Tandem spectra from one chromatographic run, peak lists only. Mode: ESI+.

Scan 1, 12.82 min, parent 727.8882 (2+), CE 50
228.3993:67 228.4299:100 263.2106:31 582.6003:29 727.8890:71 1047.2446:30

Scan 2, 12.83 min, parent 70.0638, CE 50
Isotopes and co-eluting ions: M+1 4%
43.0541:1 68.0493:1 70.0650:100

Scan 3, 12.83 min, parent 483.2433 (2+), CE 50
127.0865:18 141.1026:14 142.2386:14 152.9408:14 228.4062:100 228.4368:29 232.6311:15 498.4763:15 653.3350:40 724.3762:26

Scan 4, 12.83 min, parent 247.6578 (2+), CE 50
56.0496:13 70.0650:54 74.0600:38 84.0807:100 110.0713:27 130.0862:33 147.1133:21 156.0771:19 167.1191:33 228.4145:33

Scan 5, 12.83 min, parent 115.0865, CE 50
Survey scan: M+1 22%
70.0650:100 97.0761:5 115.0867:9

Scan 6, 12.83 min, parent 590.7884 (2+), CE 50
155.6272:15 205.5826:15 228.3745:19 228.4204:100 229.9396:15 231.3743:15 261.7319:18 336.7129:17 365.3727:15 860.9688:16

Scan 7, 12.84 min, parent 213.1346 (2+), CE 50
60.0555:9 70.0650:19 83.0603:18 86.0962:25 93.0448:11 110.0712:100 116.0709:7 175.1188:19 228.4172:22 288.2020:11

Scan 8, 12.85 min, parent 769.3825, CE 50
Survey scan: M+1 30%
84.0806:60 127.0870:58 129.1028:40 155.0813:54 178.9208:33 226.1178:43 301.1882:41 433.9421:33 597.3437:36 769.3878:100

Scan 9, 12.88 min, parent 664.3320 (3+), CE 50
171.0765:24 228.3594:18 228.4171:100 228.4792:24 399.3702:15 549.7114:15 650.0065:20 650.3391:27 765.7072:16

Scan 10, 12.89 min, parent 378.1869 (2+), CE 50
84.0809:16 108.4451:9 193.4398:8 217.1182:67 228.4093:100 228.4400:19 583.8991:9 725.2395:9

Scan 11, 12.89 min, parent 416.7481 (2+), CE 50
128.1070:30 129.1026:35 147.1142:25 173.1289:100 228.3995:47 228.4306:87 357.5008:22 486.2656:37 632.3672:41 782.5449:21

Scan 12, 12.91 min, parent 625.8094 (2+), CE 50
134.6801:36 147.4577:31 155.0816:49 228.4093:100 228.4348:37 551.6635:32

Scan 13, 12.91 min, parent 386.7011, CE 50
70.0650:100 84.0806:4 112.0866:4 115.0867:5 127.0865:4 128.0706:4 140.0822:4 158.0926:4 255.1459:9 369.1889:5

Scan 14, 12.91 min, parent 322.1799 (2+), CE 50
70.0650:100 82.0653:60 84.0809:41 100.0757:22 102.3268:21 128.0709:54 150.1022:39 185.7848:20 228.4182:74 602.5584:22

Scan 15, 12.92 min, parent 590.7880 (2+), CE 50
153.4579:16 228.4239:100 256.1283:14 565.9150:14

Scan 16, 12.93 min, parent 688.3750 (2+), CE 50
143.0811:26 171.0769:39 227.8612:19 228.3964:32 228.4267:100 603.3206:49 688.3677:65 726.1832:20 968.0226:22

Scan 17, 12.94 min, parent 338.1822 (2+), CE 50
112.0868:64 116.0705:20 136.0757:30 140.0818:17 158.0920:19 175.1188:100 228.4285:22 279.1326:20 321.1559:51 338.1817:93

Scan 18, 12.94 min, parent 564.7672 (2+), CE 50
187.1092:23 228.3977:28 228.4286:100 286.9181:16 480.3201:17

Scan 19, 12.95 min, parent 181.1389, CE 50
61.0589:32 74.0785:100 76.0941:5 117.1031:4 121.0873:17 135.1143:8 164.1124:3 181.1391:9

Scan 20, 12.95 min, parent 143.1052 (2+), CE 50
55.0542:26 65.0604:19 70.0651:71 78.5657:54 86.0965:34 92.5635:72 112.0869:57 134.5921:41 155.0815:22 228.4096:100

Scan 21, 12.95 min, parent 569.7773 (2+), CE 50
127.0868:15 156.4957:11 181.4202:12 228.4021:100 228.4349:77 411.1908:14

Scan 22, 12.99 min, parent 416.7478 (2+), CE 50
182.7797:9 202.8332:8 228.4171:100 230.5863:9 262.1417:9 398.8549:8 551.4298:8 739.1927:9 761.2968:9

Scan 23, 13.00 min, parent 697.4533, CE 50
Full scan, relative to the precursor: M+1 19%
175.1191:100 205.1973:7 330.8914:7 550.7636:7

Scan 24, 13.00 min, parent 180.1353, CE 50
60.0556:7 61.0589:52 73.0751:100 74.0785:86 79.9829:6 120.0837:26 121.0877:10 134.1113:12 163.1096:6 180.1356:14

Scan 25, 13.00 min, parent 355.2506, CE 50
70.0648:76 154.9635:60 175.1189:85 181.1391:100

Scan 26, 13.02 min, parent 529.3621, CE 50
62.0486:43 70.0650:100 135.9421:52 175.1180:75

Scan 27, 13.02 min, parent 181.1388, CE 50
61.0589:37 74.0785:100 76.0941:5 121.0873:17 135.1142:10 164.1129:5 181.1391:14

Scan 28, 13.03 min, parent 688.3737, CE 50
80.5201:24 86.0601:47 138.4754:27 147.5137:27 221.5655:32 228.3104:28 228.3746:41 228.4309:100 228.4494:29 433.3083:29

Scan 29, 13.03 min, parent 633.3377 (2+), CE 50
133.2275:5 151.0847:4 216.3175:4 228.4099:100 228.4415:13 602.8272:4 633.3405:7 765.4482:4 796.4277:5 870.5691:4

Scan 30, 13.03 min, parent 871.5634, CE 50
175.1197:100 191.0050:27 309.1978:27 596.5266:32

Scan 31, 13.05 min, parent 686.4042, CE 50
83.0266:39 110.0373:41 338.1833:100 548.4391:41

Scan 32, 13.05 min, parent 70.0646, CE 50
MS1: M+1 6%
43.0541:1 68.0494:1 70.0651:100

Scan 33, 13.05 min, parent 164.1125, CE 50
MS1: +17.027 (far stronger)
52.0988:20 62.2927:20 62.7935:19 74.0785:100 90.4083:19 117.1037:52 164.1126:64

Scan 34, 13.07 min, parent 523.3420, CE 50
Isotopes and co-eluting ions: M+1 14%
60.0558:26 70.0652:70 175.1188:100 315.1002:23 330.7485:22

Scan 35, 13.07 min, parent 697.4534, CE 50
104.0436:25 121.2417:29 127.0867:37 175.1193:100 228.4008:74 228.4336:76 259.3806:26 259.5625:28 276.5671:27

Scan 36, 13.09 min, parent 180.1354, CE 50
61.0589:50 73.0750:100 74.0785:88 91.0450:17 139.1857:18 145.8885:15

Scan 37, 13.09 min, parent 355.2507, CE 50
136.9632:92 256.1270:100 272.1174:82 350.7354:79

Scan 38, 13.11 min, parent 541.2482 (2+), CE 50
132.9447:19 133.3941:19 187.1083:32 195.3128:19 228.4094:100 228.4396:38 708.3385:23 798.6187:25

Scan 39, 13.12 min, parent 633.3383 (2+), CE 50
143.1179:10 190.1137:10 228.4099:100 244.5302:12 248.0850:11 405.2232:29 633.3347:17 644.9927:11 669.7452:12 892.0511:13

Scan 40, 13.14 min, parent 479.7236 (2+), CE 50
106.0501:12 127.0867:10 159.1929:9 228.4176:100 308.2538:8 453.5795:8 805.1442:8

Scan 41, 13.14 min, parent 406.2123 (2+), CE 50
101.0706:8 102.0550:9 103.0395:7 119.1479:7 129.1025:18 228.4172:100 260.1107:7 350.2968:6 504.2270:6

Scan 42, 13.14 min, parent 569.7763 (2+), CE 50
146.7344:12 211.3926:12 218.1479:17 228.4281:100 242.1125:13 1117.0511:15

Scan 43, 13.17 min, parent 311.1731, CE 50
56.0494:3 84.0807:100 85.0840:43 129.1022:5

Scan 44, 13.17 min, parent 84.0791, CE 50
41.0385:3 56.0493:25 84.0807:100

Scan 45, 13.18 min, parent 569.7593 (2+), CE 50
127.0869:24 129.1026:17 143.0825:16 155.0803:14 171.0770:29 228.4084:100 232.0725:13 372.2239:36 628.2667:16 895.3883:17

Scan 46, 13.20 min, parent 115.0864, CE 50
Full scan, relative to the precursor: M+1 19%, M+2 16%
70.0650:100 115.0866:8

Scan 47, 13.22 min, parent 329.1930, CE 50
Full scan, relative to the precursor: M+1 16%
56.0496:10 57.7826:9 70.0650:100 83.4405:8 175.8189:9 193.7186:11 228.4255:31

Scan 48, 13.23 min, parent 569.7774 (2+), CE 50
175.6674:15 207.5830:14 228.4016:100 228.4341:83 251.4983:14 294.0137:13 355.5577:15 361.3790:15 742.5991:15

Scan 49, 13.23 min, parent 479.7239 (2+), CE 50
147.0403:20 155.8682:16 183.2259:18 228.4007:90 228.4330:100

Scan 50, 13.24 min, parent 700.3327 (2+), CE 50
228.4078:100 228.4330:83 235.8729:63 615.5879:67

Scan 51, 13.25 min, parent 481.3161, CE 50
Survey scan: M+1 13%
58.0651:52 98.0230:13 168.0694:58 225.1268:100

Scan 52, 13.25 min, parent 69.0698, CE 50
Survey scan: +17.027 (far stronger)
41.0385:100 69.0697:14

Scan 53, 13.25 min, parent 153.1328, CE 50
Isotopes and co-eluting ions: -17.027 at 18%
89.0974:100 136.1062:13

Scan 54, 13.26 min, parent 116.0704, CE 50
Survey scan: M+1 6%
70.0650:100 116.0705:22

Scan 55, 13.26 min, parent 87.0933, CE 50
41.0384:12 42.0419:21 70.0731:100

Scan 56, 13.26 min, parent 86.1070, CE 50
41.0385:29 69.0698:100

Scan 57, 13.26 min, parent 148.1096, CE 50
84.0807:31 85.0840:100 131.0898:20

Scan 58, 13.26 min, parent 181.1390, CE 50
61.0588:33 70.0652:16 74.0785:100 121.0877:16 135.1135:6 181.1387:14

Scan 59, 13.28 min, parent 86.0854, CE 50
41.0385:25 69.0698:100

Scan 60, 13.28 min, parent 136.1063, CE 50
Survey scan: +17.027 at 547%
59.0593:3 89.0974:100 136.1063:23

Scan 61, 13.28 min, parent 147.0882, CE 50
84.0807:100 130.0862:21

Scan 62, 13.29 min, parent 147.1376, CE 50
84.0806:100 130.0862:18

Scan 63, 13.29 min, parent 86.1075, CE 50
41.0385:29 69.0698:100

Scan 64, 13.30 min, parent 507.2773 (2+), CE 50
125.9147:31 143.1185:50 151.3816:32 171.0757:32 228.4205:100 357.2426:34 381.7175:37 507.2816:52 936.9827:33

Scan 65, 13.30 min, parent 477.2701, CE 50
58.9707:25 66.0080:28 142.0530:26 157.0645:37 178.0157:31 185.0606:45 203.0699:73 331.1649:100

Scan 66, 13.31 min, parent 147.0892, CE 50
84.0807:100 130.0862:18

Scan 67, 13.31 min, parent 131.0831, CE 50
84.0807:24 85.0839:100

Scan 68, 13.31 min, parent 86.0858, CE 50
41.0385:23 69.0698:100

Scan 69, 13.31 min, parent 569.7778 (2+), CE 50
140.3490:44 158.9324:42 228.4157:100 634.2784:50

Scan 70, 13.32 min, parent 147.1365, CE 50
84.0807:100 130.0862:19

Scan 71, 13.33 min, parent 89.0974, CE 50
44.0494:2 59.0594:17 66.7015:2 89.0975:100

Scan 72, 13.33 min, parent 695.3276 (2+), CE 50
154.0557:6 228.4176:100 233.6698:6 345.9534:5 355.2917:5 695.3237:12

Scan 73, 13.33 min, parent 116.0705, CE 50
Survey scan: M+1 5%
70.0651:100 116.0705:20

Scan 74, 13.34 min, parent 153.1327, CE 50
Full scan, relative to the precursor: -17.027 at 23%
89.0975:100 136.1063:14

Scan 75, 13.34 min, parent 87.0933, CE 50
41.0385:17 42.0419:26 70.0731:100

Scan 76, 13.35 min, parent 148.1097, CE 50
84.0806:29 85.0839:100 131.0898:21

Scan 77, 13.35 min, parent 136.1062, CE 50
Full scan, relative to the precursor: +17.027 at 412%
89.0974:100 136.1063:22

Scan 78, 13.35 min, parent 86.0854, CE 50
41.0385:27 69.0698:100

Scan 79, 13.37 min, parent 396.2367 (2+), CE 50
84.0442:7 84.0806:100 102.0546:8 120.0806:17 228.4174:81 244.1665:10 311.5106:7 447.2633:6 548.3149:9 774.6500:7

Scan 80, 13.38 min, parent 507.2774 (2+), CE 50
115.0871:33 143.0816:25 143.1177:100 171.0772:32 228.4196:47 413.7113:72 507.2794:62 713.3638:28 826.4144:61 827.4244:23

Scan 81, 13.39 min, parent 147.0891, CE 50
84.0807:100 130.0862:17

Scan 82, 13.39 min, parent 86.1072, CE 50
41.0385:29 69.0698:100

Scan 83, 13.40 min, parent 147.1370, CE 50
84.0807:100 130.0862:18

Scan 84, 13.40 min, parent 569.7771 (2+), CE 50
143.0813:17 154.1192:14 158.2776:17 171.0761:26 228.4244:100

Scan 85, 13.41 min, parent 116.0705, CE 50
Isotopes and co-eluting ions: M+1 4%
70.0650:100 116.0705:21

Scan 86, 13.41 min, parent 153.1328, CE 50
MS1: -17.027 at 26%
89.0975:100 136.1067:14

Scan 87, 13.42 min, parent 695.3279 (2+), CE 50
160.8412:9 171.0763:9 175.1193:10 228.4175:100 365.2387:10 399.1998:10 582.3015:18 613.4479:9 695.3286:77 950.4627:13

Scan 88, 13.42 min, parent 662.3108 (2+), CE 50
157.6654:16 187.1074:22 187.9276:15 228.3976:28 228.4285:100 718.5352:15 752.3803:17

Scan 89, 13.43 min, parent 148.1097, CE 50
84.0807:32 85.0840:100 131.0897:22

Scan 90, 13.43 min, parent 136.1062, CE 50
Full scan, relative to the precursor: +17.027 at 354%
89.0974:100 91.0542:7 136.1064:20

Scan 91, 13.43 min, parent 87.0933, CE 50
41.0385:16 42.0419:23 70.0731:100

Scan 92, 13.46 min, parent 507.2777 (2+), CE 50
143.0820:42 143.1178:100 228.4188:81 272.6690:24 413.7105:66 422.2263:33 507.2768:100 713.3674:30 826.4210:65 843.4465:22

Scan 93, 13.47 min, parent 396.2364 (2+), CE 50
84.0807:100 102.0746:11 108.1527:13 160.7645:15 228.4240:90 313.6927:15 519.7070:15

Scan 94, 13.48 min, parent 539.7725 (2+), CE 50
187.1076:44 228.3976:31 228.4288:100 303.9363:31 338.4081:23 391.9841:23 423.9710:23 539.7712:41 738.9383:22 782.2450:25

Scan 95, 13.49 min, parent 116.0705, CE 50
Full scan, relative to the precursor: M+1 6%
70.0650:100 116.0705:22

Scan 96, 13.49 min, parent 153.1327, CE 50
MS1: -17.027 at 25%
71.9001:4 89.0975:100 104.8894:4 136.1068:13

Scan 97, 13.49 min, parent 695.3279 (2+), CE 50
168.2423:17 190.5153:15 228.4093:100 228.4400:30 240.6192:16 269.7779:15 582.3018:37 624.1598:16 656.5346:17 695.3211:88

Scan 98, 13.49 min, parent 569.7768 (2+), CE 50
171.0765:30 228.4179:100 336.0410:28 445.0440:25 577.4580:28 667.5728:23

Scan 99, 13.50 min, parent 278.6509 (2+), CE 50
70.0652:97 71.0491:21 71.1496:19 120.0810:24 125.0715:42 153.0663:100 175.1194:28 195.0755:24 228.4270:47 249.1258:18

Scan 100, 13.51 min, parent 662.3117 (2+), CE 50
160.4710:24 187.1082:24 228.4062:100 228.4366:40 527.4646:23 591.0074:23 830.7040:29 862.8857:22 912.4254:26 1117.1951:25

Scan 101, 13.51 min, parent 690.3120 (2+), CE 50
143.0818:26 202.7739:24 205.5373:21 228.3222:22 228.3843:60 228.4369:100 228.4946:27 249.9717:22 454.2339:28 575.2267:22

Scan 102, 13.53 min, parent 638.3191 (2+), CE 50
171.0755:40 171.1555:29 228.4243:100 383.6133:28 465.5028:29 469.4383:28 590.7372:32 770.3828:28 1008.2048:33 1090.5085:79

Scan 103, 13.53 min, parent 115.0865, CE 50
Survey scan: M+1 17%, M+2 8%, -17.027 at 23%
70.0650:100 115.0868:10

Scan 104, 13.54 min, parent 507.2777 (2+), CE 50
143.1177:41 184.9822:13 196.0348:14 228.4175:100 395.1735:15 507.2776:35 713.3705:14

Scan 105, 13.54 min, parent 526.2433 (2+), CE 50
110.0713:13 122.3698:10 124.1360:9 144.4419:8 228.3949:17 228.4250:100 286.1423:10 748.3331:9 766.3510:20 888.2670:10

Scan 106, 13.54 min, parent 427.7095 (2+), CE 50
112.0863:23 115.0867:27 127.0866:29 129.1021:33 155.0457:27 190.0130:22 228.4172:100 228.4694:21 483.1953:41 611.2567:33

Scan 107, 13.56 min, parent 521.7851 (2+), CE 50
129.1025:38 136.5827:13 228.4174:100 252.4865:14 259.0143:15 344.7419:13 358.4220:12 471.6209:14 501.3136:15 529.2906:14

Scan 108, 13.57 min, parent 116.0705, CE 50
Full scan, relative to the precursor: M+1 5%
70.0651:100 116.0706:23

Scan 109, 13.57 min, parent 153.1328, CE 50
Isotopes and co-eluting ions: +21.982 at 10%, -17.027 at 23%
43.9673:6 67.0382:6 89.0975:100 119.9452:6 136.1066:16

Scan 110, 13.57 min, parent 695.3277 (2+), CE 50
160.4168:14 228.4179:100 278.9083:18 695.3330:36 1375.5657:19

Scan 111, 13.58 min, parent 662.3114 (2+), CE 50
171.0755:35 187.1074:61 228.4232:100 454.2341:37 973.3085:32

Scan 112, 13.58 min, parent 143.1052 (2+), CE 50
55.0541:39 70.0652:61 70.1906:21 72.6004:22 78.5661:40 86.0964:26 90.4709:23 92.5633:63 106.5615:22 228.4278:100

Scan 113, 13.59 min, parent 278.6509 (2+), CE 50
70.0651:100 84.0807:38 101.0717:34 115.7539:25 116.0704:26 120.0812:48 146.8445:31 176.6784:31 195.0760:57 228.4201:50

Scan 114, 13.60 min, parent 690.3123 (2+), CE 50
143.0822:54 155.0820:30 171.0762:49 187.1080:100 228.4043:63 228.4353:40 454.2274:51 756.3264:37 798.3331:32 926.3967:35

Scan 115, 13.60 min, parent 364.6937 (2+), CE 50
86.0601:31 95.7145:12 96.8289:13 129.1020:14 214.5697:13 228.4039:100 228.4364:59 323.8614:13 425.2421:11 700.2357:11

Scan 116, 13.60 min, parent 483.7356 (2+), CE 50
124.3888:8 228.4174:100 443.5473:9 579.2732:11 717.7472:8 827.0217:8

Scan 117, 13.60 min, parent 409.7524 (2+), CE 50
90.3525:31 91.3857:32 102.4771:32 116.3029:33 129.1023:100 130.0854:43 140.0710:48 203.1045:37 228.4239:68 306.1561:42

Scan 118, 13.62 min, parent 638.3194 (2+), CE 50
193.3456:28 228.4170:100 536.1400:29 943.4431:33 1090.5198:46

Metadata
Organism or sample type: Escherichia coli
Acquired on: Thermo Orbitrap Exploris 240
Run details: material: culture supernatant; time: 2 h; strain: clinical isolate; treatment: untreated growth control; sample source: E coli bacteria medium supernatant
Project: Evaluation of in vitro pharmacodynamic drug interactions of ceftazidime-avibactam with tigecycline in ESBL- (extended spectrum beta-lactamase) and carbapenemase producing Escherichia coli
